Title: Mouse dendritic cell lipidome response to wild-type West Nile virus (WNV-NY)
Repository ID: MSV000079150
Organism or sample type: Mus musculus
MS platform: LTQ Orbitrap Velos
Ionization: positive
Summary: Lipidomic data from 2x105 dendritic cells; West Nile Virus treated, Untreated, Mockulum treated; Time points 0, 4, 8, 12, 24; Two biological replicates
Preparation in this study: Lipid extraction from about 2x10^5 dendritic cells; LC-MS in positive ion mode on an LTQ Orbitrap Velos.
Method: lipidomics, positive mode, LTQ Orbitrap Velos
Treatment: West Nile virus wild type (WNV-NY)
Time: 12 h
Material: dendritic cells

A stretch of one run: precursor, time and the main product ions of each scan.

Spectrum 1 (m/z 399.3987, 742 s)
199.0355 49
200.1412 999
299.1574 335
353.3303 34
381.2040 123

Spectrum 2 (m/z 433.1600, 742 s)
215.0917 113
223.0357 105
244.9785 128
271.2010 42
279.0820 346
321.0205 357
322.9253 22
335.1927 93
377.0819 999
415.4331 35

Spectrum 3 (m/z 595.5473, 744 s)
310.3424 90
396.2306 999
452.2060 67
502.1572 126
539.2880 156
550.1336 94
577.5829 395
578.3688 658
579.2047 192
587.1682 78

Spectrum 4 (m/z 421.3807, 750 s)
222.2180 961
290.1172 187
360.9914 174
362.3479 92
365.2541 144
375.3292 117
393.0799 999
394.1896 168
403.1796 807
404.2224 407

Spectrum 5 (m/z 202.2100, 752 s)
201.2067 192
202.0255 6
202.0478 6
202.0800 999
202.1103 14
202.1279 9
202.1571 26
202.2095 726

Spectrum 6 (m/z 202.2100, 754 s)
74.1008 249
100.1306 126
102.0632 999
103.1337 965
116.1136 335
117.0723 519
125.0430 91
140.0385 69
150.1261 117
159.1228 222

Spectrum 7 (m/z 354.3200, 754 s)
103.0764 999
119.0713 63
126.8455 32
163.1349 56
165.0332 61
244.9694 31
264.2062 54
285.0127 225
318.2410 60
337.1629 34

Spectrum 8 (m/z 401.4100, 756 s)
201.2409 829
202.2137 289
227.1035 257
309.3082 256
345.2161 304
355.3141 790
356.3427 174
357.1858 219
369.2556 232
383.3820 999

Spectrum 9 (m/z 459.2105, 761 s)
107.0267 85
147.1181 43
165.0328 677
173.0742 46
241.0647 189
297.1280 294
347.0835 29
353.1909 999
403.1461 358
459.2106 612

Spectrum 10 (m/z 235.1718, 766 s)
109.1210 28
147.1049 33
151.0540 35
175.1432 30
179.0524 999
189.2191 33
191.1803 30
192.9319 211
207.0573 59
217.1134 714

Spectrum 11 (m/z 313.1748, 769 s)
213.0983 112
239.0676 91
253.1660 131
257.0763 378
267.2273 132
271.1841 86
278.1942 120
281.2361 85
295.2707 929
296.2681 999

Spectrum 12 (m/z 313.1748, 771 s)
253.1805 199
257.0374 329
267.2162 290
271.2466 80
277.2253 83
278.2128 94
281.2213 166
285.1348 80
295.1314 842
296.2258 999

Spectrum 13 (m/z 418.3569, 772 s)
318.8063 173
336.0297 219
361.1982 430
362.1219 657
373.3357 322
382.6952 250
386.2200 276
400.3177 999
401.2579 924
410.1056 159

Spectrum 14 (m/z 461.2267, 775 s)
109.0425 17
165.0330 86
175.0901 10
241.0650 29
297.1284 45
353.1914 443
405.1638 160
461.2265 999

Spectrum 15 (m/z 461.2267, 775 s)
297.1006 40
349.1620 38
353.1547 999
405.1225 953
405.9007 42

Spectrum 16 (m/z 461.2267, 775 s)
297.1090 29
349.0800 29
353.1654 989
405.1525 999

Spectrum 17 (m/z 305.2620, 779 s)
133.1613 115
151.0408 741
179.2210 129
243.2151 133
249.1007 153
269.1994 148
273.1681 115
277.2724 85
287.1949 999
288.2650 258

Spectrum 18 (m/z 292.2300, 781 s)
156.1644 124
170.1320 94
236.1466 53
249.1859 56
250.1604 221
256.1637 65
257.2516 190
261.2624 88
274.2411 731
275.1718 999

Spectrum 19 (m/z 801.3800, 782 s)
219.1272 353
259.1271 254
345.1104 267
431.1599 218
697.7067 222
706.8578 206
740.9052 542
749.8220 999
783.6824 384
784.4808 440

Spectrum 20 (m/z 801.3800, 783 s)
219.1429 542
431.1949 407
603.2932 262
689.4395 313
697.8939 559
706.9501 427
740.6001 276
749.7993 999
783.5938 614
784.4795 446

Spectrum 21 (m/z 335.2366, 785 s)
151.1919 100
243.2990 104
271.2867 142
277.2258 158
279.1871 317
289.2087 89
299.3710 91
303.1589 180
317.3181 999
318.1731 329

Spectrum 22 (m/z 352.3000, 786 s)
165.0061 136
278.2481 81
279.3429 72
294.1915 999
307.1799 115
316.2261 170
317.2685 87
334.1909 618
335.2999 305
342.7849 101

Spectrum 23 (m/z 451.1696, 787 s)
331.1367 61
377.1884 23
387.1932 656
387.7981 22
395.1065 999
395.8751 42
433.1781 612

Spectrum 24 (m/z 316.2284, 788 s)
158.0496 147
172.0886 148
186.1382 213
253.2383 118
256.2683 647
270.2831 299
274.2711 118
298.3466 999
299.2299 197
307.0939 290

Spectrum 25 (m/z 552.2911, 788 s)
331.1339 34
387.1971 144
395.1057 195
433.1586 104
451.1690 999

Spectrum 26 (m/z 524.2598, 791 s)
451.2516 999
469.2554 280
479.0116 190
481.2317 118
482.2395 840
489.3521 104
492.3594 124
506.1715 719
507.2062 797
515.6097 64

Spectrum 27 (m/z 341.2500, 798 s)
125.0720 29
168.0258 32
251.1173 175
269.1382 35
278.2744 74
293.2281 203
296.2122 70
306.1755 59
323.2666 103
324.1895 999

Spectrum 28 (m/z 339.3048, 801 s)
251.1150 73
267.1905 108
275.1221 91
279.1539 160
283.1070 134
293.2271 54
294.1704 999
307.1707 235
321.2503 435
322.2730 72

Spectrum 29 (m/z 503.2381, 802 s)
135.1184 16
165.0329 26
217.1012 503
297.1285 27
315.1394 23
353.1914 148
371.2023 32
391.1110 15
447.1743 463
503.2375 999

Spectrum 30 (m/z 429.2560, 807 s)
98.9853 999
149.0463 221
176.0136 99
208.9549 263
233.1584 113
257.0135 103
341.0197 182
355.7002 117
359.0317 734
411.2825 122

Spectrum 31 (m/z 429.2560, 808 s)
233.1967 78
318.9026 640
341.0117 999
359.1893 80
365.2725 117
373.1349 204
383.2915 707
397.2332 133
411.2268 760
412.2296 167

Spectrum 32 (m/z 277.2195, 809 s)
135.0989 209
149.1161 277
161.0907 128
163.1296 237
207.1864 159
221.0974 679
231.1342 260
241.1752 455
259.1942 999
260.1717 181

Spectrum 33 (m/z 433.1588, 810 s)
98.9854 27
147.1184 94
189.1657 16
215.1453 19
223.0544 29
245.0001 161
279.1175 27
321.0321 72
377.0958 129
433.1587 999

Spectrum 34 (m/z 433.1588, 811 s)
215.1560 89
223.0598 100
227.0688 34
244.9961 150
279.1216 301
321.0228 429
323.0095 33
335.2170 85
377.1034 999
416.3669 31

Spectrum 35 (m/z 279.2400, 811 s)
95.0866 758
99.0816 523
109.1024 650
121.1024 248
123.1181 358
137.1339 244
147.1184 999
165.1292 586
243.2135 375
261.2240 673

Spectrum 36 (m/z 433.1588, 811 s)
215.1115 96
223.0635 93
244.9715 120
279.0921 274
321.0086 411
322.9373 30
335.1971 63
377.1070 999
415.2553 44
416.4013 31

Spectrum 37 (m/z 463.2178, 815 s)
279.1882 120
397.3046 130
403.2990 123
407.0891 427
417.3272 999
419.3855 110
427.3444 189
445.3727 738
446.2686 342
454.1861 181

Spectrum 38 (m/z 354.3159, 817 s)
103.0613 114
175.0339 56
267.1016 46
282.1824 44
294.2653 21
296.2291 28
309.2260 45
318.1870 999
336.2345 134
337.2603 65

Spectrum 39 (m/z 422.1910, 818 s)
337.9173 47
366.2397 69
376.3900 65
377.2851 89
378.2333 63
387.2471 71
394.4178 113
404.2435 288
405.1774 999
405.8656 70

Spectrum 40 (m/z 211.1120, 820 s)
95.0867 181
109.1023 290
127.0765 125
127.9983 104
155.0871 114
157.1812 89
165.1672 127
169.1028 183
193.1356 114
211.1127 999

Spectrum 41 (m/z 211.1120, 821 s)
95.1057 167
99.0723 84
110.9039 58
137.1322 118
153.0775 66
155.1455 296
165.1654 219
175.2119 297
193.1639 999
194.0841 250

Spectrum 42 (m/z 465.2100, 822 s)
212.9686 235
259.0822 622
405.1806 328
409.1830 758
419.3752 243
420.3001 263
433.3030 286
436.1857 533
447.2982 999
456.8627 334

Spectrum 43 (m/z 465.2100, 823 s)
259.0355 438
405.2252 300
409.1330 807
411.4603 288
419.4143 351
420.3207 210
421.3597 216
436.3280 304
447.3365 999
448.3223 249

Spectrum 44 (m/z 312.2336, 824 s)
169.1554 27
204.2337 67
222.2426 152
253.2309 31
267.1959 471
277.2724 139
280.2937 69
294.3066 394
295.2069 999
295.9438 42

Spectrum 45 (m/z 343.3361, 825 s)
149.0744 60
175.0174 215
227.0491 379
233.0390 77
249.0157 142
257.0628 57
283.1125 357
287.0709 999
313.0081 123
325.0443 75

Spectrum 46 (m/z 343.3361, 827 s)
243.1557 214
255.2509 117
280.2790 999
287.1155 878
288.0056 168
298.1968 355
299.2993 116
312.9802 191
325.2137 622
326.2469 212

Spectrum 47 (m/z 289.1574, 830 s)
177.1102 54
187.1401 37
219.2550 36
229.1628 100
233.0916 999
243.2438 111
257.2113 211
261.2816 74
271.2004 395
272.1566 149

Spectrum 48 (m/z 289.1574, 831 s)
227.1078 51
229.2072 131
233.0703 999
233.8890 53
243.2669 88
253.1405 49
257.1365 254
261.2462 176
271.1964 510
272.2162 128

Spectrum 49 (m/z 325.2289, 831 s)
95.0864 125
109.1024 223
121.1028 130
123.1180 179
149.1336 130
179.1809 131
237.1150 151
245.2289 580
263.2398 846
280.2667 999

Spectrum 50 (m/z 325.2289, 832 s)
251.0906 48
253.1999 45
263.2650 129
265.2008 77
269.1345 102
279.2603 52
280.2466 999
293.0832 143
307.2302 436
308.2317 72

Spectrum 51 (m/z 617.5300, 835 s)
554.4202 430
573.6543 272
575.0701 205
582.5721 182
585.4492 386
593.0233 181
598.3281 216
599.4050 751
600.4712 999
608.7745 241

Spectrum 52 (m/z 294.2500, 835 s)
151.1133 81
161.1342 71
170.1193 239
231.2131 101
234.1594 69
241.1978 75
249.2239 95
259.2083 186
276.2350 82
277.2191 999

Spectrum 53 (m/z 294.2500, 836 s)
170.1392 297
175.1505 23
210.1868 109
221.2008 29
224.2177 46
234.1809 58
241.2446 59
259.2314 181
276.2568 761
277.2457 999

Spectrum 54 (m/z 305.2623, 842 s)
151.1505 497
179.1261 364
227.1685 98
235.2293 69
245.1924 69
247.0573 75
259.2576 70
270.3333 146
287.2559 999
288.3457 996

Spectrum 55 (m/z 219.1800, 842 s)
95.0503 13
105.0459 19
107.0868 8
121.1025 9
135.1183 8
141.0020 193
149.1342 7
203.1453 8
219.1766 999

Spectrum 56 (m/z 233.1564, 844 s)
121.0805 121
135.1667 410
149.1218 212
151.1523 111
159.1143 119
161.0445 69
175.1800 202
191.2381 393
205.2186 170
215.2462 999

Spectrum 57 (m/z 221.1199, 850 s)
123.0908 34
153.0169 32
161.0209 448
165.0050 175
179.0963 81
193.1972 24
203.0461 999

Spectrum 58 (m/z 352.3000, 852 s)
95.8858 576
106.8657 572
109.1023 541
239.9374 558
293.8000 644
335.2951 999

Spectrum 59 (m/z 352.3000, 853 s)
240.2285 158
262.1731 124
278.0533 242
294.3089 882
307.3098 238
308.2660 205
317.3396 179
320.2569 835
334.2155 999
335.3112 982

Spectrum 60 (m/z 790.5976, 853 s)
99.0817 69
115.0764 181
117.0923 999
147.9747 53
175.1353 219
184.0753 303
255.1584 55
389.6920 54
575.3284 55
750.1126 60

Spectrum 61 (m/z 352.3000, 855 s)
212.2563 139
278.1593 165
294.2789 332
296.3053 196
316.2203 114
317.2945 160
320.3344 786
324.3464 185
334.3542 999
335.4049 510

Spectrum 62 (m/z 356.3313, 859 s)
220.2474 44
238.2431 157
283.2144 221
284.1882 999
285.1199 52
292.2434 95
302.2176 63
318.2595 158
338.2778 846
339.2650 121

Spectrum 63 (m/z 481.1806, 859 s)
113.0011 94
165.0330 236
181.0280 181
195.0438 999
283.1125 84
313.1233 265
369.0540 175
369.1866 165
425.1170 804
481.1805 130

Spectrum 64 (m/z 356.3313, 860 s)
220.2553 45
238.2101 68
283.1898 248
284.3027 999
292.2400 38
302.2040 55
318.2405 170
320.2892 39
338.2813 700
339.3432 84

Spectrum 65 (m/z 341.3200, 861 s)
269.2807 34
278.2986 31
281.2329 279
293.3197 95
295.3448 63
296.2616 999
297.1096 38
299.3497 127
323.2578 131
324.2673 230

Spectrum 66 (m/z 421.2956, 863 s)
93.0706 90
107.0868 144
109.1023 315
111.0817 61
125.0974 105
135.0818 138
153.0923 66
155.1082 566
172.1349 999
173.1190 209

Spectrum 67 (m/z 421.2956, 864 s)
107.0437 77
125.1164 75
134.9908 109
155.0815 90
171.1001 63
172.0569 999
188.0018 222
276.0538 752
376.0438 634
403.1934 71

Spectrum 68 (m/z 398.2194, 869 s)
164.1171 40
165.0467 199
192.1171 117
193.0903 38
194.0603 276
210.0474 999
236.1418 168
282.0865 831
353.3101 57
380.2247 50

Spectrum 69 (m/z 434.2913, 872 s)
147.1183 273
148.1214 306
190.1693 123
244.9997 999
246.0033 269
280.1215 167
321.0324 200
322.0348 267
377.0947 233
378.0985 722

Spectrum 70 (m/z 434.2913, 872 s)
245.0468 116
280.1731 244
321.0897 175
322.0560 232
323.0114 96
371.3594 99
377.2285 143
378.1515 999
416.3324 234
417.2145 214

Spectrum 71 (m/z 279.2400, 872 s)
95.0866 999
109.1024 997
123.1181 709
127.1131 772
135.1183 398
137.1339 527
147.1185 280
243.2132 240
261.2240 685
262.2275 353

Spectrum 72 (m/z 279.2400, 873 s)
109.0688 115
123.0790 134
127.0403 212
135.0835 138
137.0831 152
165.1027 135
223.1266 145
243.1655 394
261.1679 999
262.1558 249

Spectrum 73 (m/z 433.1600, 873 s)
98.9854 63
147.1185 175
189.1658 24
215.1453 28
223.0544 48
245.0002 283
279.1173 37
321.0323 106
377.0959 175
433.1589 999

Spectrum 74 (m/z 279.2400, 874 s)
109.1018 106
123.0751 134
127.0544 239
135.0656 175
137.1103 137
165.1098 99
223.1422 118
243.1955 334
261.1947 999
262.2084 194

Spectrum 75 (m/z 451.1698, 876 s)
387.1725 128
394.2148 43
395.0970 999
433.1217 130

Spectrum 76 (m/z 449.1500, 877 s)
147.1185 35
260.9951 291
337.0271 304
393.0907 999
403.2308 28
449.1538 782

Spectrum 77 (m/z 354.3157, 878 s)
103.0792 533
175.2138 223
267.0892 117
273.0914 68
282.3490 91
309.2985 99
318.2855 999
336.3410 232
337.2530 160
339.0696 58

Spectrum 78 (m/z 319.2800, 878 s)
150.9677 196
187.2419 116
233.2499 150
243.1558 155
273.3063 262
277.2286 153
283.2559 148
287.2055 223
301.1497 999
302.3549 590

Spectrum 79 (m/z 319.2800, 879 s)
151.0960 268
193.1982 127
235.2876 106
257.3019 210
263.0564 129
263.8062 130
273.3057 197
283.3051 119
301.3422 999
302.3020 549

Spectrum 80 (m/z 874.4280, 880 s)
245.1646 87
263.2858 131
280.2452 393
426.4213 42
509.1339 45
539.1547 448
565.2094 159
595.1972 999
856.6349 24

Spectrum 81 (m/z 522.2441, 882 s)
449.1312 999
466.1285 146
503.4998 38
504.4087 95
505.2756 432

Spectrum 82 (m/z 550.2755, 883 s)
337.0249 31
393.0906 540
449.1533 999
550.2767 43

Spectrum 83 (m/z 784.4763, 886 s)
133.0878 95
146.8874 45
184.0755 555
219.9548 46
368.2315 999
434.1946 48
445.0082 44
461.2826 51
512.8813 45
766.3654 123

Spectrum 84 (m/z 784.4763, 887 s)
183.9968 76
368.1566 999
486.7044 57
487.3209 65
687.8744 56
716.3547 72
728.4386 590
766.4755 321
767.4387 354
772.8192 79

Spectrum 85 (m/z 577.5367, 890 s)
296.3262 118
434.2556 85
435.2364 71
467.1156 86
519.4099 282
536.5706 107
542.5071 144
559.5138 999
560.4567 516
569.0319 133

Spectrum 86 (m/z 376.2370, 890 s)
91.0552 304
117.0111 999
147.0218 453
165.0328 257
175.0178 280
241.0653 116
245.0006 235
297.1271 621
315.1392 147
321.0317 669

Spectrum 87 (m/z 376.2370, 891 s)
297.1173 243
305.1600 155
320.2030 229
321.0787 899
331.2852 266
334.2665 193
340.4026 146
344.2598 143
358.3488 300
359.2683 999

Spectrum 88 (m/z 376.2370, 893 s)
278.2966 129
313.2713 205
316.1275 135
320.1720 352
321.0414 946
331.1811 306
348.3174 110
358.2337 999
359.2563 950
360.2108 117

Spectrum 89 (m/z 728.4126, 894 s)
245.1540 138
263.1993 176
280.2369 999
364.2997 138
390.3043 109
393.1121 179
431.1597 121
449.2246 715
710.3551 371
711.5879 128

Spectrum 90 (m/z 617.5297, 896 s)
320.2260 999
460.3549 320
462.3038 189
559.1674 160
560.8786 192
581.6503 272
582.4886 145
599.4198 650
600.5197 658
608.5187 160

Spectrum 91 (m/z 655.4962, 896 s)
155.1076 87
172.1346 156
263.2390 74
280.2676 108
320.2588 347
358.2063 328
359.2113 54
371.1057 55
376.2170 999
377.2211 107

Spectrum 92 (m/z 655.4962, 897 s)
320.3191 603
358.1950 999
449.4128 263
450.8110 416
451.4841 805
467.3003 380
539.4857 398
599.3494 250
637.2987 727
638.3267 518

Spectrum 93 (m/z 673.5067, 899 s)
320.3329 537
544.2529 198
578.3790 184
613.3385 223
628.3095 192
637.7584 207
643.7164 220
655.2408 586
656.3438 999
664.3153 178

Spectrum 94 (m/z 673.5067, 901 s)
320.2403 397
325.3532 489
577.9976 304
610.3309 250
615.5331 265
631.4885 283
637.4125 472
655.7070 999
656.4226 811
664.2942 354

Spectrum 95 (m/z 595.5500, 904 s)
117.0112 392
132.0821 53
147.1186 80
178.0880 59
295.1123 66
407.0098 999
408.0135 82
509.0931 59
539.1049 67
565.1570 76

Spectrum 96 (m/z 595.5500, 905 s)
295.0742 22
406.9986 294
408.0211 39
417.2227 37
418.2029 84
509.0932 47
539.0824 999
540.0826 100
565.1241 149
577.3706 30

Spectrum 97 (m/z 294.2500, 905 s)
119.0868 249
133.1027 103
137.0975 166
151.1134 107
165.0928 175
170.1194 237
231.2132 376
259.2084 215
276.2354 95
277.2193 999

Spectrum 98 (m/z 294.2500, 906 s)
165.0683 28
170.1042 260
210.1733 86
224.2169 42
231.1932 122
241.1759 47
259.2001 169
276.2654 568
277.1989 999
278.0998 28

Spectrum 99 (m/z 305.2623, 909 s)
133.0399 101
151.0150 689
179.1182 202
233.0389 130
249.0572 252
259.3145 157
273.1978 106
277.1813 105
287.1151 999
288.1490 539

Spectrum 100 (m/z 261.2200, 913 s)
135.1237 97
147.1626 63
149.1454 110
153.0556 72
161.0795 61
163.1119 183
173.0577 66
177.1352 106
233.1560 85
243.1871 999
